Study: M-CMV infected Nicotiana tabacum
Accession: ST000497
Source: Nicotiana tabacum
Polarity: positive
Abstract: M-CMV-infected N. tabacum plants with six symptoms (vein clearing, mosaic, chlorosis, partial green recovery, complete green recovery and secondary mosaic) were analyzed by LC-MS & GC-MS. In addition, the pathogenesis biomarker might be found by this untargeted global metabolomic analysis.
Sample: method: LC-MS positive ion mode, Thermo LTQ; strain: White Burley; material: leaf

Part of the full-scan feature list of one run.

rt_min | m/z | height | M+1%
1.37 | 319.2 | 2.5e4 | -
1.37 | 365.8 | 1.9e4 | -
1.38 | 416.0 | 4.0e4 | 20
1.38 | 363.0 | 3.8e4 | -
1.38 | 366.3 | 2.7e4 | -
1.38 | 610.3 | 1.7e4 | -
1.38 | 115.1 | 1.6e4 | -
1.38 | 121.1 | 1.6e4 | -
1.38 | 424.3 | 1.5e4 | -
1.39 | 488.1 | 6.4e4 | -
1.39 | 267.2 | 3.9e4 | -
1.39 | 178.3 | 3.1e4 | -
1.39 | 669.2 | 3.1e4 | -
1.39 | 357.3 | 2.4e4 | -
1.39 | 425.2 | 2.0e4 | -
1.39 | 511.0 | 1.8e4 | -
1.39 | 113.1 | 1.3e4 | -
1.39 | 226.2 | 4.9e4 | -
1.39 | 375.7 | 2.1e4 | -
1.39 | 542.1 | 2.1e4 | -
1.39 | 305.1 | 1.8e4 | -
1.39 | 238.3 | 1.4e4 | -
1.40 | 193.0 | 4.2e4 | -
1.40 | 600.6 | 4.2e4 | 28
1.40 | 248.1 | 2.8e4 | -
1.40 | 142.2 | 2.3e4 | -
1.41 | 330.2 | 4.0e4 | -
1.41 | 299.4 | 1.6e4 | -
1.41 | 156.1 | 1.4e4 | -
1.41 | 261.2 | 3.3e4 | -
1.41 | 440.4 | 2.8e4 | -
1.41 | 192.1 | 2.2e4 | -
1.42 | 324.8 | 5.5e4 | 23
1.42 | 235.3 | 4.0e4 | -
1.42 | 141.1 | 1.6e4 | -
1.42 | 401.0 | 1.6e4 | 38
1.42 | 353.9 | 1.5e4 | -
1.42 | 361.1 | 1.4e4 | -
1.43 | 441.0 | 5.2e4 | 30
1.43 | 325.1 | 4.7e4 | 27
1.43 | 295.5 | 2.9e4 | -
1.43 | 119.0 | 2.5e4 | -
1.43 | 158.2 | 2.0e4 | -
1.43 | 500.4 | 1.9e4 | -
1.43 | 684.1 | 1.4e4 | 39
1.44 | 224.2 | 2.1e4 | -
1.44 | 229.2 | 2.0e4 | -
1.44 | 221.1 | 2.1e4 | -
1.45 | 91.0 | 7.6e4 | -
1.45 | 188.1 | 6.3e4 | -
1.45 | 291.2 | 4.4e4 | -
1.45 | 497.4 | 3.5e4 | 32
1.45 | 169.1 | 3.2e4 | -
1.45 | 253.1 | 3.1e4 | -
1.45 | 391.2 | 2.9e4 | -
1.45 | 300.1 | 2.8e4 | -
1.45 | 344.2 | 1.6e4 | -
1.46 | 204.3 | 6.7e4 | -
1.46 | 286.1 | 6.3e4 | -
1.46 | 303.4 | 2.2e4 | -
1.46 | 152.1 | 1.9e4 | -
1.46 | 232.1 | 1.4e4 | -
1.46 | 105.2 | 2.8e4 | -
1.47 | 177.1 | 3.9e4 | -
1.47 | 171.1 | 2.1e4 | -
1.47 | 298.2 | 1.4e4 | -
1.47 | 338.1 | 1.4e4 | -
1.48 | 322.3 | 6.2e4 | -
1.48 | 260.2 | 6.0e4 | -
1.48 | 236.0 | 4.9e4 | -
1.48 | 410.0 | 3.6e4 | 30
1.48 | 294.0 | 2.4e4 | -
1.49 | 268.2 | 7.0e4 | -
1.49 | 154.1 | 2.9e4 | -
1.49 | 259.2 | 2.8e4 | -
1.49 | 382.0 | 1.5e4 | -
1.49 | 522.2 | 1.4e4 | 22
1.50 | 284.2 | 2.0e4 | -
1.50 | 237.1 | 1.4e4 | -
1.51 | 216.1 | 1.6e4 | -
1.51 | 475.5 | 1.3e4 | 44
1.52 | 304.1 | 7.4e4 | -
1.52 | 84.0 | 6.5e4 | -
1.52 | 85.0 | 2.1e4 | -
1.52 | 235.2 | 1.6e4 | -
1.52 | 346.2 | 3.9e4 | -
1.52 | 86.1 | 2.0e4 | -
1.52 | 325.0 | 1.7e4 | -
1.53 | 368.1 | 1.9e4 | -
1.53 | 89.0 | 2.8e4 | -
1.53 | 291.3 | 1.8e4 | -
1.53 | 219.1 | 1.6e4 | -
1.53 | 275.2 | 1.6e4 | -
1.53 | 337.3 | 1.5e4 | -
1.54 | 157.1 | 6.5e4 | -
1.54 | 413.1 | 5.9e4 | 34
1.54 | 590.4 | 3.5e4 | -
1.54 | 387.2 | 3.0e4 | -
1.54 | 525.0 | 1.8e4 | 44
1.54 | 434.2 | 1.7e4 | -
